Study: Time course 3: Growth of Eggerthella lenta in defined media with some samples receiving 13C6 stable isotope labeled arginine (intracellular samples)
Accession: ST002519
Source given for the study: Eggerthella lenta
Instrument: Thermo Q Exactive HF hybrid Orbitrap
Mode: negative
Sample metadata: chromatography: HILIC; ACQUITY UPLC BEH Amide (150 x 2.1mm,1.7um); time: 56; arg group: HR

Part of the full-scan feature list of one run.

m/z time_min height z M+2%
161.9940 8.60 9.9e4 - -
368.0399 8.60 6.6e4 - -
242.9690 8.60 6.1e4 - -
61.9972 8.60 4.5e4 - -
247.0341 8.60 4.5e4 - -
312.9512 8.60 4.0e4 - -
312.9988 8.60 3.8e4 - -
504.0150 8.60 2.1e4 - -
290.0371 8.60 2.0e4 - -
360.9746 8.60 2.0e4 - -
274.9208 8.60 1.6e4 - -
187.9888 8.60 1.6e4 - -
494.0585 8.60 1.4e4 - -
435.0219 8.60 1.3e4 - -
233.9301 8.61 1.7e5 1 -
188.9417 8.61 1.2e5 1 -
240.0104 8.61 8.5e4 - -
298.9742 8.61 8.2e4 - -
186.9340 8.61 7.7e4 - -
376.9905 8.61 6.6e4 - -
390.8708 8.61 4.8e4 1 -
231.9427 8.61 3.8e4 - -
203.9368 8.61 3.7e4 - -
291.9817 8.61 3.5e4 - -
116.9515 8.61 3.3e4 - -
163.9911 8.61 3.0e4 - -
179.0562 8.61 2.7e4 - -
411.9827 8.61 2.5e4 - -
325.9931 8.61 2.1e4 - -
184.9635 8.61 2.1e4 - -
187.9968 8.61 1.9e4 - -
229.9081 8.61 1.8e4 - -
231.9143 8.61 1.6e4 - -
231.9535 8.61 1.5e4 - -
142.9680 8.61 1.4e4 - -
89.0245 8.62 1.7e5 - -
243.9532 8.62 7.0e4 - -
231.8703 8.62 5.5e4 - -
116.9065 8.62 2.2e4 - -
100.9523 8.62 1.9e4 - -
146.9346 8.62 1.9e4 - -
231.9061 8.62 1.7e4 - -
137.0244 8.62 1.6e4 - -
329.9772 8.62 1.5e4 - -
257.0006 8.62 1.5e4 - -
220.9504 8.62 1.4e4 - -
398.9720 8.62 1.4e4 - -
216.9286 8.62 1.3e4 - -
393.9808 8.62 1.3e4 - -
88.0041 8.64 3.2e4 - -
91.0194 8.65 5.3e4 - -
181.9473 8.65 2.9e4 - -
146.9984 8.65 2.4e4 - -
144.9562 8.65 1.8e4 - -
119.9076 8.65 1.8e4 - -
298.9409 8.65 1.5e4 - -
146.9276 8.65 1.5e4 - -
134.8947 8.66 1.9e5 - -
129.9758 8.66 8.7e4 - -
201.9063 8.66 5.8e4 - -
163.8974 8.66 5.6e4 - -
273.8912 8.66 5.3e4 - -
223.9087 8.66 5.0e4 - -
197.9632 8.66 5.0e4 - -
307.9975 8.66 3.2e4 - -
271.9480 8.66 2.8e4 - -
148.9702 8.66 2.4e4 - -
249.9660 8.66 2.3e4 - -
131.0462 8.66 2.2e4 - -
229.9012 8.66 2.0e4 - -
180.9731 8.66 2.0e4 - -
184.9160 8.66 2.0e4 - -
326.9036 8.66 2.0e4 - -
317.9534 8.66 1.9e4 - -
187.8611 8.66 1.7e4 - -
154.9283 8.66 1.7e4 - -
192.9115 8.66 1.6e4 - -
146.9328 8.66 1.5e4 - -
339.9353 8.66 1.5e4 - -
94.9807 8.66 1.4e4 - -
180.8998 8.66 1.4e4 - -
285.9089 8.66 1.4e4 - -
101.9809 8.66 1.3e4 - -
213.8800 8.67 1.3e5 - -
177.9032 8.67 6.8e4 - -
136.8917 8.67 6.1e4 - -
316.9095 8.67 3.1e4 - -
115.8980 8.67 3.0e4 - -
258.9161 8.67 2.8e4 - -
214.8799 8.67 2.5e4 - -
102.9569 8.67 1.8e4 - -
232.9449 8.67 1.4e4 - -
192.9003 8.67 1.3e4 - -
216.8770 8.67 1.3e4 - -
215.8768 8.69 5.2e4 - -
273.0706 8.69 5.0e4 - -
161.9137 8.69 3.2e4 - -
165.8946 8.69 2.1e4 - -
274.0743 8.69 2.0e4 - -
240.8711 8.69 1.6e4 - -
238.8702 8.69 1.5e4 - -
178.9033 8.69 1.3e4 - -
231.0236 8.70 2.0e5 - -
248.9220 8.70 2.0e5 - -
236.0154 8.70 7.0e4 1 -
168.0278 8.70 5.6e4 - -
285.9639 8.70 4.2e4 - -
151.0627 8.70 4.0e4 - -
313.9585 8.70 2.9e4 - -
253.0056 8.70 2.2e4 - -
249.9222 8.70 2.1e4 - -
304.0024 8.70 2.1e4 - -
315.0813 8.71 2.0e5 - -
102.0561 8.71 1.8e5 - -
183.9708 8.71 1.4e5 - -
214.0335 8.71 1.2e5 - -
316.0845 8.71 1.2e5 - -
286.9743 8.71 1.2e5 - -
201.9814 8.71 8.1e4 - -
266.0049 8.71 6.9e4 - -
232.0270 8.71 5.7e4 - -
215.0369 8.71 4.6e4 - -
103.0595 8.71 4.6e4 - -
287.9772 8.71 4.3e4 - -
235.9418 8.71 3.3e4 - -
148.0501 8.71 2.5e4 - -
221.9029 8.71 2.4e4 - -
246.9275 8.71 1.6e4 - -
247.9710 8.71 1.5e4 - -
117.9287 8.72 1.4e5 - -
231.8666 8.72 5.1e4 - -
327.1621 8.73 1.4e5 - -
212.1331 8.73 1.6e4 - -
116.0717 8.76 1.4e5 - -
180.7910 8.76 2.5e4 - -
179.4300 8.76 2.3e4 - -
119.0729 8.76 1.6e4 - -
193.0700 8.76 1.6e4 - -
123.0088 8.76 1.4e4 - -
217.0302 8.77 2.1e5 - -
163.0821 8.77 1.9e5 - -
178.1020 8.77 1.8e5 - -
359.2181 8.77 1.7e5 - -
362.2211 8.77 1.5e5 - -
235.0408 8.77 1.1e5 - -
242.1010 8.77 1.1e5 - -
137.0965 8.77 1.1e5 - -
354.2012 8.77 9.3e4 - -
90.3066 8.77 6.5e4 - -
138.1036 8.77 5.5e4 - -
226.1142 8.77 5.2e4 - -
90.3084 8.77 5.2e4 - -
202.9291 8.77 4.8e4 - -
281.0339 8.77 3.7e4 - -
134.0927 8.77 3.1e4 - -
218.0302 8.77 3.1e4 - -
590.2401 8.77 2.7e4 - -
216.0269 8.77 2.3e4 - -
145.0506 8.77 2.3e4 - -
90.0559 8.77 2.3e4 - -
189.8891 8.77 2.2e4 - -
212.0186 8.77 2.0e4 - -
365.0479 8.77 2.0e4 - -
143.0543 8.77 1.9e4 - -
274.0138 8.77 1.8e4 - -
187.9372 8.77 1.6e4 - -
233.1548 8.77 1.6e4 - -
282.0332 8.77 1.5e4 - -
299.0644 8.77 1.5e4 - -
85.9466 8.77 1.4e4 - -
212.0634 8.77 1.4e4 - -
187.0978 8.77 1.4e4 - -
112.0405 8.77 1.3e4 - -
564.3216 8.77 1.3e4 - -
129.9364 8.78 1.8e5 - -
101.9338 8.78 1.6e5 - -
382.2033 8.78 1.5e5 - -
596.2605 8.78 1.2e5 1 36
294.1016 8.78 1.2e5 - -
135.0299 8.78 1.1e5 - -
363.2291 8.78 7.5e4 - -
377.1868 8.78 6.0e4 - -
265.1252 8.78 4.8e4 - -
279.0307 8.78 4.3e4 - -
595.2572 8.78 4.0e4 - -
277.0822 8.78 3.0e4 - -
502.1531 8.78 2.7e4 - -
142.9442 8.78 2.5e4 - -
381.1999 8.78 2.3e4 - -
100.9530 8.78 2.1e4 - -
215.0820 8.78 2.1e4 - -
165.0191 8.78 1.9e4 - -
84.0092 8.78 1.8e4 - -
293.0986 8.78 1.7e4 - -
776.3690 8.78 1.6e4 - -
580.2859 8.78 1.6e4 - -
90.0573 8.78 1.5e4 - -
144.8914 8.78 1.4e4 - -
361.0223 8.78 1.4e4 - -
122.0248 8.78 1.4e4 - -
586.3048 8.79 7.0e4 - -
218.0823 8.79 5.5e4 - -
366.0389 8.79 5.0e4 - -
237.0841 8.79 4.4e4 - -
378.1901 8.79 4.2e4 - -
399.1806 8.79 2.9e4 - -
165.0406 8.79 2.8e4 - -
244.1015 8.79 1.9e4 - -
144.9264 8.79 1.4e4 - -
585.3015 8.80 2.3e4 - -
216.0853 8.82 1.5e5 - -
461.1499 8.82 6.2e4 - -
263.0313 8.82 5.8e4 - -
320.0268 8.82 5.1e4 - -
503.1656 8.82 1.9e4 - -
513.1213 8.82 1.9e4 - -
175.9305 8.82 1.7e4 - -
463.1508 8.82 1.5e4 - -
460.1457 8.82 1.4e4 - -
89.0245 8.83 1.9e5 - -
265.0863 8.83 1.4e5 - -
300.0676 8.83 8.0e4 - -
451.1944 8.83 4.8e4 - -
238.0673 8.83 4.4e4 - -
231.9952 8.83 4.1e4 - -
147.9270 8.83 3.0e4 - -
100.9261 8.83 2.4e4 - -
468.1843 8.83 1.6e4 - -
207.0512 8.83 1.6e4 - -
103.0402 8.83 1.4e4 - -
244.9634 8.83 1.4e4 - -
326.0391 8.84 6.5e4 - -
247.0928 8.84 4.3e4 - -
180.0672 8.84 3.8e4 - -
231.9212 8.84 2.4e4 - -
231.8702 8.84 2.4e4 - -
451.1212 8.84 2.2e4 - -
136.0719 8.84 1.8e4 - -
240.0644 8.84 1.7e4 - -
212.1320 8.84 1.6e4 - -
435.0299 8.84 1.5e4 - -
529.1378 8.84 1.3e4 - -
204.9322 8.84 1.3e4 - -
242.0763 8.85 1.6e4 - -
248.9221 8.86 1.1e5 1 -
316.0836 8.86 7.3e4 - -
394.0265 8.86 3.2e4 - -
119.9076 8.86 2.2e4 - -
368.0553 8.86 1.8e4 - -
399.9928 8.86 1.6e4 - -
143.9157 8.86 1.6e4 - -
177.9032 8.88 8.1e4 - -
115.9433 8.88 3.3e4 - -
384.0711 8.88 2.1e4 - -
171.9107 8.88 2.0e4 - -
189.0131 8.88 1.8e4 - -
137.0357 8.88 1.7e4 - -
333.0742 8.88 1.6e4 - -
462.0146 8.88 1.4e4 - -
223.9088 8.89 6.1e4 - -
165.8945 8.89 2.3e4 - -
221.9031 8.89 1.7e4 - -
118.9327 8.89 1.4e4 - -
89.0053 8.89 1.4e4 - -
404.1050 8.90 3.6e4 - -
159.9392 8.90 1.7e4 - -
387.1149 8.91 5.0e4 - -
209.1628 8.91 2.4e4 - -
172.0229 8.91 1.9e4 - -
172.9580 8.91 1.6e4 - -
99.9259 8.92 1.9e5 - -
89.0245 8.92 1.8e5 - -
117.9287 8.92 1.7e5 - -
163.8975 8.92 6.2e4 - -
273.8913 8.92 4.1e4 - -
299.9193 8.92 3.9e4 - -
102.9569 8.92 3.5e4 - -
335.8915 8.92 2.2e4 - -
192.9002 8.92 2.2e4 - -
316.9095 8.92 2.0e4 - -
144.9554 8.92 1.7e4 - -
240.8711 8.92 1.6e4 - -
101.9809 8.92 1.4e4 - -
160.9356 8.94 5.6e4 - -
258.9161 8.94 5.2e4 - -
146.9988 8.94 2.6e4 - -
170.8334 8.94 2.5e4 - -
140.9175 8.94 2.0e4 - -
265.8511 8.94 1.6e4 - -
94.9807 8.94 1.4e4 - -
225.1657 8.94 1.4e4 - -
167.9973 8.95 5.7e4 - -
199.8512 8.95 2.2e4 - -
115.9154 8.95 1.4e4 - -
224.9088 8.96 1.7e4 - -
112.9642 8.96 1.6e4 - -
99.9259 8.98 1.6e5 - -
132.8679 8.98 6.0e4 - -
91.0201 8.98 4.8e4 - -
180.8997 8.98 3.1e4 - -
184.9160 8.98 3.0e4 - -
229.9011 8.98 2.9e4 - -
91.0004 8.98 2.0e4 - -
113.0077 8.98 1.7e4 - -
315.8337 8.98 1.7e4 - -
174.8872 8.98 1.6e4 - -
144.8929 8.98 1.4e4 - -
170.8710 8.98 1.3e4 - -
134.8947 8.99 2.1e5 - -
129.9758 8.99 1.5e5 - -
136.8917 8.99 6.9e4 - -
197.9633 8.99 5.3e4 - -
192.9289 8.99 5.1e4 - -
134.8652 8.99 4.5e4 - -
326.9036 8.99 4.2e4 - -
195.9059 8.99 3.8e4 - -
180.9731 8.99 3.3e4 - -
135.8948 8.99 2.6e4 - -
194.9244 8.99 2.1e4 - -
394.8910 8.99 2.1e4 - -
316.9481 8.99 1.6e4 - -
189.8581 8.99 1.5e4 - -
267.8482 8.99 1.4e4 - -
328.9042 8.99 1.4e4 - -
408.8237 8.99 1.4e4 - -
114.0197 8.99 1.3e4 - -
168.8364 8.99 1.3e4 - -
187.8611 9.00 2.7e4 - -
160.8421 9.00 1.7e4 - -
306.0771 9.00 1.5e4 - -
201.9062 9.03 6.1e4 - -
248.9606 9.03 4.2e4 - -
207.9187 9.03 3.4e4 - -
146.9323 9.03 2.4e4 - -
188.9333 9.03 2.2e4 - -
162.8392 9.03 1.6e4 - -
147.9630 9.03 1.5e4 - -
144.8916 9.03 1.3e4 - -
323.0288 9.04 7.3e4 - -
324.0323 9.04 5.8e4 1 -
148.9702 9.04 2.2e4 - -
243.8995 9.04 2.0e4 - -
212.0165 9.04 1.4e4 - -
90.9879 9.05 4.7e4 - -
115.8971 9.05 3.0e4 - -
146.9689 9.05 2.6e4 - -
220.1513 9.07 3.3e4 - -
136.8631 9.07 2.0e4 - -
146.9277 9.08 1.4e4 - -
212.1300 9.08 1.4e4 - -
119.9470 9.09 6.5e4 - -
115.9248 9.09 2.5e4 - -
275.9063 9.09 1.4e4 - -
216.8766 9.09 1.3e4 - -
118.0510 9.11 1.7e5 - -
213.8800 9.11 1.7e5 - -
99.9259 9.11 1.5e5 - -
257.8194 9.11 3.4e4 - -
255.8224 9.11 3.1e4 - -
155.8657 9.11 1.7e4 - -
294.8312 9.11 1.7e4 - -
236.8876 9.11 1.6e4 - -
115.9256 9.11 1.4e4 - -
101.9338 9.12 8.9e4 1 -
215.8769 9.12 7.1e4 - -
214.8800 9.12 3.9e4 - -
115.8982 9.12 2.9e4 - -
448.0263 9.12 2.8e4 1 -
285.9088 9.12 2.0e4 - -
178.9033 9.12 1.4e4 - -
372.0309 9.13 8.0e4 1 -
449.9744 9.13 2.6e4 1 -
470.0082 9.13 2.1e4 - -
440.0186 9.13 1.9e4 1 -
100.9153 9.13 1.4e4 - -
471.9562 9.13 1.3e4 - -
238.9130 9.14 1.3e4 - -
78.9590 9.16 5.6e4 - -
332.8696 9.16 2.5e4 - -
154.9284 9.16 2.3e4 - -
254.9267 9.16 2.2e4 - -
281.8725 9.16 1.4e4 - -
164.9571 9.17 1.5e5 - -
181.9473 9.17 7.1e4 - -
232.9444 9.17 4.6e4 - -
132.0303 9.17 4.1e4 - -
264.8821 9.17 3.6e4 - -
159.9653 9.18 1.9e5 - -
216.8539 9.18 9.7e4 - -
233.9302 9.18 9.1e4 - -
188.9417 9.18 5.3e4 - -
198.9179 9.18 3.7e4 - -
186.9341 9.18 3.6e4 - -
142.9439 9.18 1.9e4 - -
237.8978 9.19 1.4e5 - -
296.8202 9.19 8.1e4 - -
90.9878 9.20 5.7e4 - -
782.8086 9.22 4.9e4 - -
398.8863 9.22 2.8e4 - -
512.8233 9.23 2.1e5 - -
